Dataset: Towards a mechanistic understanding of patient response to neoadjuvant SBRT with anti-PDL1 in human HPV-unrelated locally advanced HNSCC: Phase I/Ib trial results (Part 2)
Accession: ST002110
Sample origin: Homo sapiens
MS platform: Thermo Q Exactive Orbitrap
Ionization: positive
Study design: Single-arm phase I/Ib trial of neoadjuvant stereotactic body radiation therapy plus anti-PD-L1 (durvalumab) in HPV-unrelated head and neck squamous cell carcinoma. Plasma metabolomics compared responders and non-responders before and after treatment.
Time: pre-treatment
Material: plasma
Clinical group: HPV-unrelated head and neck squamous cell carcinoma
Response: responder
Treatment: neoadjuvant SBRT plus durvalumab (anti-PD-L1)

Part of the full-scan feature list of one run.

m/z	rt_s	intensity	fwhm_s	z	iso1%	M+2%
154.990	110	2.0e6	4	1	4	-
181.014	110	1.7e6	4	1	5	37
158.986	110	1.3e6	8	1	5	15
280.175	110	1.2e6	2	1	14	-
308.206	110	9.9e5	2	-	-	-
312.216	110	7.0e5	2	-	-	-
223.988	110	6.6e5	4	-	-	-
109.522	110	6.3e5	3	-	-	-
285.130	110	5.2e6	2	1	12	-
263.148	110	2.6e6	2	1	13	-
132.531	110	1.1e6	4	-	-	-
84.057	110	6.6e5	4	-	-	-
128.107	110	4.7e6	1	1	6	-
213.196	110	1.9e6	2	1	14	-
246.242	110	1.1e6	2	-	-	-
177.091	110	7.6e5	1	-	-	-
314.232	111	4.3e6	2	1	18	-
330.084	111	3.3e6	3	-	-	-
331.081	111	2.8e6	3	-	-	-
585.270	111	1.1e6	2	1	38	-
332.078	111	8.8e5	3	-	-	-
328.084	111	7.1e5	3	-	-	-
278.196	111	5.5e5	2	1	12	-
215.127	111	1.6e8	2	1	12	1
233.138	111	1.2e8	2	1	12	1
255.120	111	8.1e7	2	1	11	1
250.164	111	2.3e7	2	1	11	1
129.054	111	1.3e7	2	1	6	-
147.065	111	9.5e6	2	1	6	-
197.117	111	8.6e6	2	1	12	-
101.060	111	7.3e6	2	1	5	-
487.250	111	6.1e6	2	1	24	4
111.044	111	5.8e6	2	1	6	-
521.188	111	4.5e6	2	-	-	-
83.049	111	1.7e6	2	-	-	-
105.091	111	1.2e6	2	-	-	-
179.107	111	1.2e6	2	-	-	-
69.070	111	7.9e5	2	-	-	-
271.094	111	7.6e5	2	1	10	8
522.186	111	5.3e6	2	1	39	10
256.154	111	2.1e6	2	1	15	-
239.146	111	1.6e6	2	1	8	-
519.188	111	1.4e6	2	1	22	-
465.269	111	7.4e5	2	-	-	-
328.060	111	7.0e5	2	1	15	-
509.233	111	5.4e5	2	1	25	-
285.037	112	5.3e5	3	-	-	-
350.180	112	3.1e7	2	1	17	2
187.096	112	2.0e7	2	1	9	-
355.136	112	1.3e7	2	1	16	2
333.154	112	6.9e6	2	1	17	2
205.107	112	5.4e5	2	-	-	-
316.248	112	7.4e6	2	1	17	-
84.057	112	9.0e5	2	1	5	-
153.091	112	6.8e5	2	-	-	-
378.212	112	5.7e5	2	-	-	-
83.060	113	1.2e8	10	1	5	-
253.119	113	1.8e7	1	1	10	-
167.047	113	3.7e6	1	1	3	-
185.983	113	2.2e6	3	-	-	-
275.101	113	1.5e6	1	1	7	-
97.076	113	1.0e6	9	-	-	-
216.981	113	8.3e5	3	-	-	-
298.177	113	8.2e5	1	-	-	-
114.073	113	7.5e5	7	-	-	-
524.370	113	7.4e5	8	1	34	-
98.984	113	6.1e5	2	-	-	-
109.522	113	5.9e5	3	-	-	-
340.248	113	5.2e5	2	1	19	-
496.339	114	5.6e7	4	1	27	5
273.169	114	4.0e6	2	1	17	-
413.177	114	2.9e6	2	1	22	-
518.321	114	1.5e6	2	1	27	-
297.645	114	1.3e6	3	2	36	-
313.162	114	1.1e6	2	1	15	-
308.206	114	6.8e5	2	-	-	-
297.146	114	6.6e5	3	-	-	-
317.659	114	5.9e5	2	2	50	-
408.222	114	4.4e6	2	1	22	-
274.273	114	3.6e6	2	1	16	-
342.263	114	1.9e6	2	1	21	-
241.227	114	1.7e6	2	1	14	-
373.185	114	1.6e6	2	1	22	-
84.057	115	7.5e5	3	-	-	-
215.128	115	2.1e7	2	1	10	1
383.167	115	1.6e7	2	1	17	3
343.175	115	8.4e6	2	1	16	2
418.102	115	1.3e6	2	-	-	-
417.105	115	1.0e6	2	-	-	-
856.518	115	7.2e5	2	1	52	12
378.212	115	5.3e7	2	1	18	3
361.185	115	4.4e7	2	1	19	3
743.345	115	1.0e6	2	1	31	-
738.390	115	8.5e5	1	1	36	-
406.243	115	6.8e5	2	1	27	-
878.499	115	6.5e5	2	1	51	13
368.279	116	7.2e5	2	1	28	-
344.279	116	5.7e5	1	1	23	-
144.982	116	2.1e8	6	1	4	45
103.955	116	7.8e6	5	1	2	40
230.247	116	7.7e5	1	1	16	-
147.977	116	6.9e5	5	-	-	-
522.355	117	1.0e7	3	1	29	-
401.216	117	4.8e6	2	1	22	4
441.209	117	4.3e6	2	1	22	4
370.295	117	1.4e6	1	1	19	-
145.979	117	1.4e6	5	-	-	-
169.086	117	1.2e6	2	1	10	-
760.584	117	1.1e6	8	1	40	11
782.569	117	8.6e5	7	1	41	-
464.285	117	7.8e5	2	1	32	-
239.117	117	5.7e5	2	1	19	-
536.269	117	5.5e5	2	1	27	-
701.558	117	5.3e5	5	1	38	-
436.253	118	9.0e6	2	1	23	4
419.227	118	1.8e6	1	1	18	3
758.569	118	1.7e6	10	1	47	-
703.574	118	9.5e5	4	1	38	-
786.600	118	8.8e5	10	1	50	16
564.301	120	1.6e6	2	1	29	6
569.256	120	6.2e5	2	1	32	-
424.341	121	9.6e5	2	1	27	4
592.332	122	1.4e6	1	1	33	8
597.287	122	6.5e5	1	1	28	6
575.305	122	5.4e5	1	1	30	-
426.357	124	1.1e6	2	1	27	4
451.229	135	1.2e6	1	1	25	-
446.274	135	1.1e6	1	1	24	4
103.955	138	4.8e6	14	1	2	44
338.341	149	1.3e6	3	1	22	3
256.263	171	9.5e5	2	1	17	-
282.279	174	1.0e7	2	1	19	2
284.294	203	7.7e5	2	1	18	2
144.982	225	1.6e7	3	1	4	44
105.042	225	9.9e5	7	1	4	-
89.506	226	7.7e5	2	-	-	-
90.507	227	2.5e6	1	-	-	-
109.522	227	1.2e7	2	-	-	-
102.034	227	1.2e7	2	-	-	-
94.045	227	3.7e6	2	-	-	-
122.547	227	2.5e6	3	-	-	-
181.988	227	2.2e6	4	-	-	-
98.014	227	1.1e6	5	-	-	-
81.520	227	1.1e6	3	-	-	-
123.040	227	1.0e6	3	-	-	-
95.044	227	5.9e5	2	-	-	-
151.035	227	5.9e5	3	-	-	-
204.020	227	5.8e5	2	-	-	-
131.533	228	3.3e7	7	-	-	-
114.017	228	1.8e7	3	-	-	-
132.531	228	1.3e7	8	-	-	-
115.015	228	9.8e6	3	-	-	-
205.017	228	9.1e6	3	1	7	104
190.979	228	8.1e6	4	1	5	52
116.015	228	6.5e6	3	-	-	-
223.988	228	6.1e6	5	1	3	3
102.509	228	5.3e6	3	-	-	-
93.504	228	4.9e6	3	-	-	-
213.011	228	3.6e6	3	1	8	55
209.013	228	3.6e6	6	-	-	-
171.985	228	3.5e6	3	1	3	66
103.508	228	3.5e6	4	-	-	-
130.522	228	3.4e6	4	-	-	-
163.990	228	3.4e6	3	1	4	-
132.035	228	3.3e6	7	-	-	-
153.993	228	3.2e6	5	-	-	-
194.975	228	2.9e6	4	1	7	-
94.502	228	2.6e6	3	-	-	-
180.950	228	2.5e6	3	-	-	-
496.339	228	2.4e6	3	1	24	-
758.569	228	2.3e6	4	1	46	25
182.947	228	2.1e6	4	-	-	-
167.013	228	2.0e6	4	-	-	-
104.507	228	2.0e6	4	-	-	-
149.988	228	1.9e6	4	-	-	-
139.018	228	1.9e6	4	-	-	-
114.519	228	1.5e6	3	-	-	-
108.023	228	1.5e6	6	-	-	-
95.502	228	1.4e6	3	-	-	-
524.370	228	1.4e6	3	1	28	-
217.007	228	1.3e6	3	-	-	-
175.980	228	1.3e6	3	-	-	-
89.008	228	1.3e6	2	-	-	-
124.956	228	1.2e6	17	-	-	-
703.574	228	1.2e6	4	1	51	15
221.977	228	1.2e6	4	-	-	-
223.974	228	1.1e6	4	-	-	-
115.516	228	1.1e6	3	-	-	-
102.535	228	1.0e6	2	-	-	-
133.033	228	1.0e6	2	-	-	-
184.946	228	9.1e5	3	-	-	-
136.062	228	9.1e5	4	-	-	-
296.146	228	8.4e5	3	2	28	-
90.526	228	7.9e5	3	-	-	-
406.747	228	7.2e5	4	2	62	-
149.953	228	7.1e5	4	-	-	-
782.569	228	6.8e5	4	1	34	-
225.972	228	6.2e5	3	-	-	-
786.600	228	5.9e5	4	1	56	-
195.020	228	5.8e5	4	-	-	-
